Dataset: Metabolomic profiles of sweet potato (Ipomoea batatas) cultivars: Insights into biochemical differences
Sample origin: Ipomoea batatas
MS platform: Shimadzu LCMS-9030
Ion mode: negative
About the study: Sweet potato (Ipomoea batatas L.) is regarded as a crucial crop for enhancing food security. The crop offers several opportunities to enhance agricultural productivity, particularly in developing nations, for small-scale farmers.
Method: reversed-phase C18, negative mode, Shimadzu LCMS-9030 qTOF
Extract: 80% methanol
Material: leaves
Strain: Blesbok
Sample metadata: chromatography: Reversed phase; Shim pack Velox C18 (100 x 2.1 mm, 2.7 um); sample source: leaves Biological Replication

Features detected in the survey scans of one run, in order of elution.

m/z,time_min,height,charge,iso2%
516.018,3.92,2.9e3,-,-
549.090,3.92,2.8e3,1,-
863.170,3.92,2.2e3,-,-
821.109,3.92,1.6e3,1,-
513.163,3.92,1.5e3,-,-
377.182,3.92,1.4e3,-,-
983.235,3.92,1.0e3,-,-
954.224,3.92,9.3e2,-,-
829.095,3.93,2.0e3,-,-
474.113,3.93,1.6e3,-,-
339.109,3.93,1.6e3,-,-
357.156,3.93,1.2e3,-,-
865.183,3.93,1.1e3,-,-
421.155,3.93,1.0e3,-,-
509.088,3.93,3.3e3,-,-
503.121,3.93,3.1e3,1,-
483.134,3.93,2.0e3,1,-
903.109,3.93,1.3e3,-,-
225.023,3.94,1.3e3,-,-
884.131,3.94,1.6e3,-,-
407.086,3.94,1.6e3,-,-
723.160,3.94,1.6e3,-,-
945.274,3.94,1.5e3,-,-
887.245,3.94,1.5e3,-,-
709.274,3.94,1.1e3,-,-
989.333,3.94,1.0e3,-,-
430.148,3.94,9.1e2,-,-
406.090,3.94,3.0e3,-,-
697.170,3.94,2.4e3,-,-
553.082,3.94,9.8e2,-,-
649.158,3.95,3.4e3,-,-
542.132,3.95,2.9e3,1,-
285.041,3.95,2.2e3,-,-
537.167,3.95,1.9e3,1,-
437.092,3.95,1.5e3,-,-
717.149,3.95,1.1e3,-,-
977.202,3.95,9.4e2,-,-
467.113,3.95,2.5e3,1,-
487.127,3.95,1.9e3,1,-
529.099,3.95,1.8e3,-,-
515.457,3.95,1.8e3,-,-
694.282,3.96,1.4e3,-,-
857.195,3.96,1.1e3,-,-
465.145,3.96,1.1e3,-,-
319.086,3.96,9.6e2,-,-
539.106,3.96,1.3e3,-,-
970.208,3.96,1.2e3,-,-
367.104,3.96,1.2e3,-,-
337.151,3.96,1.1e3,-,-
193.668,3.96,1.0e3,-,-
625.123,3.96,2.0e3,-,-
650.161,3.96,1.4e3,-,-
871.226,3.96,1.3e3,-,-
193.519,3.96,1.1e3,-,-
462.113,3.96,9.6e2,-,-
401.148,3.96,9.3e2,-,-
134.004,3.97,2.6e3,-,-
303.091,3.97,1.8e3,-,-
957.274,3.97,1.5e3,-,-
515.975,3.97,1.4e3,-,-
193.413,3.97,1.4e3,-,-
193.425,3.97,1.4e3,-,-
193.475,3.97,1.2e3,-,-
193.879,3.97,1.1e3,-,-
455.157,3.97,1.1e3,-,-
193.948,3.97,1.0e3,-,-
515.775,3.97,2.0e3,-,-
193.343,3.97,2.0e3,-,-
193.568,3.97,1.4e3,-,-
193.501,3.97,1.2e3,-,-
449.148,3.97,1.0e3,-,-
373.148,3.97,9.8e2,-,-
513.105,3.97,3.2e3,-,-
693.279,3.97,3.2e3,-,-
823.216,3.97,2.9e3,1,-
722.182,3.97,2.5e3,-,-
134.036,3.97,2.4e3,-,-
514.994,3.97,1.9e3,-,-
515.802,3.97,1.7e3,-,-
547.213,3.97,1.3e3,-,-
473.205,3.97,1.2e3,-,-
193.996,3.97,1.0e3,-,-
193.701,3.97,9.7e2,-,-
723.160,3.97,9.6e2,-,-
512.990,3.97,9.3e2,-,-
193.362,3.98,1.9e3,-,-
515.616,3.98,1.7e3,-,-
515.253,3.98,1.6e3,-,-
440.021,3.98,1.2e3,-,-
395.096,3.98,1.2e3,-,-
193.488,3.98,1.2e3,-,-
647.143,3.98,1.1e3,-,-
669.184,3.98,1.0e3,-,-
849.148,3.98,9.5e2,-,-
519.153,3.98,9.3e2,-,-
516.209,3.98,9.2e2,-,-
911.137,3.98,3.0e3,1,-
851.163,3.98,1.9e3,1,-
547.147,3.98,1.7e3,-,-
193.324,3.98,1.6e3,-,-
193.394,3.98,1.5e3,-,-
132.996,3.98,1.4e3,-,-
498.141,3.98,1.0e3,-,-
193.930,3.98,9.9e2,-,-
193.781,3.98,9.3e2,-,-
461.110,3.99,3.1e3,-,-
559.147,3.99,2.8e3,-,-
407.193,3.99,2.7e3,1,-
193.275,3.99,1.7e3,-,-
275.093,3.99,1.5e3,-,-
533.095,3.99,1.4e3,-,-
674.123,3.99,1.2e3,-,-
475.121,3.99,1.1e3,-,-
495.192,3.99,1.1e3,-,-
489.105,3.99,3.1e3,1,-
538.106,3.99,2.9e3,-,-
193.292,3.99,1.6e3,-,-
509.168,3.99,1.4e3,-,-
306.100,3.99,1.3e3,-,-
516.718,3.99,1.3e3,-,-
514.112,3.99,2.2e3,-,-
782.206,3.99,1.9e3,1,-
415.152,3.99,1.7e3,-,-
478.108,3.99,1.4e3,-,-
516.337,3.99,1.2e3,-,-
743.277,3.99,1.2e3,-,-
497.110,4.00,2.5e3,1,-
547.219,4.00,1.8e3,-,-
680.162,4.00,1.4e3,-,-
693.102,4.00,1.4e3,-,-
711.191,4.00,1.4e3,1,-
481.171,4.00,1.2e3,-,-
673.122,4.00,3.4e3,-,-
345.109,4.00,3.3e3,-,-
515.512,4.00,1.7e3,-,-
739.136,4.00,1.5e3,1,-
579.137,4.00,1.3e3,-,-
871.219,4.00,1.2e3,-,-
560.150,4.00,1.1e3,-,-
781.204,4.01,3.6e3,-,-
515.764,4.01,2.1e3,-,-
861.238,4.01,1.5e3,-,-
573.166,4.01,1.2e3,-,-
359.088,4.01,1.0e3,-,-
515.661,4.01,1.9e3,-,-
515.951,4.01,1.4e3,-,-
739.232,4.01,1.1e3,-,-
627.109,4.01,9.5e2,-,-
597.220,4.02,2.6e3,-,-
855.184,4.02,1.0e3,-,-
691.133,4.02,1.7e3,1,-
701.132,4.02,1.6e3,1,74
349.150,4.02,1.3e3,-,-
616.162,4.02,1.1e3,-,-
498.338,4.02,1.1e3,-,-
552.217,4.02,9.4e2,-,-
439.162,4.02,2.2e3,-,-
515.010,4.02,1.5e3,-,-
516.063,4.02,1.2e3,-,-
541.191,4.02,1.2e3,-,-
329.114,4.02,1.1e3,-,-
515.384,4.02,1.1e3,-,-
515.750,4.02,1.0e3,-,-
353.014,4.03,2.6e3,-,-
612.182,4.03,1.6e3,-,-
558.065,4.03,1.6e3,-,-
549.165,4.03,1.4e3,-,-
687.116,4.03,1.1e3,-,-
961.338,4.03,9.9e2,-,-
506.211,4.03,9.4e2,-,-
699.134,4.03,9.0e2,-,-
497.335,4.04,3.5e3,-,-
547.239,4.04,3.1e3,-,-
287.150,4.04,3.0e3,1,-
431.136,4.04,2.8e3,1,-
519.246,4.04,2.5e3,-,-
333.139,4.04,1.9e3,-,-
309.102,4.04,1.2e3,-,-
515.415,4.04,9.4e2,-,-
551.212,4.04,2.7e3,-,-
995.231,4.04,1.5e3,1,-
677.281,4.04,1.4e3,-,-
849.266,4.04,1.3e3,-,-
515.349,4.04,1.2e3,-,-
739.228,4.04,1.2e3,-,-
598.223,4.04,1.1e3,-,-
625.250,4.04,9.7e2,-,-
629.191,4.04,9.6e2,-,-
515.282,4.04,3.2e3,-,-
597.388,4.04,3.0e3,1,-
505.210,4.04,2.7e3,-,-
522.264,4.04,1.6e3,-,-
515.824,4.04,1.2e3,-,-
537.209,4.04,1.2e3,-,-
553.229,4.04,1.1e3,-,-
609.128,4.04,9.9e2,-,-
553.076,4.04,9.5e2,-,-
710.182,4.05,1.9e3,-,-
787.158,4.05,1.5e3,-,-
589.234,4.05,1.0e3,-,-
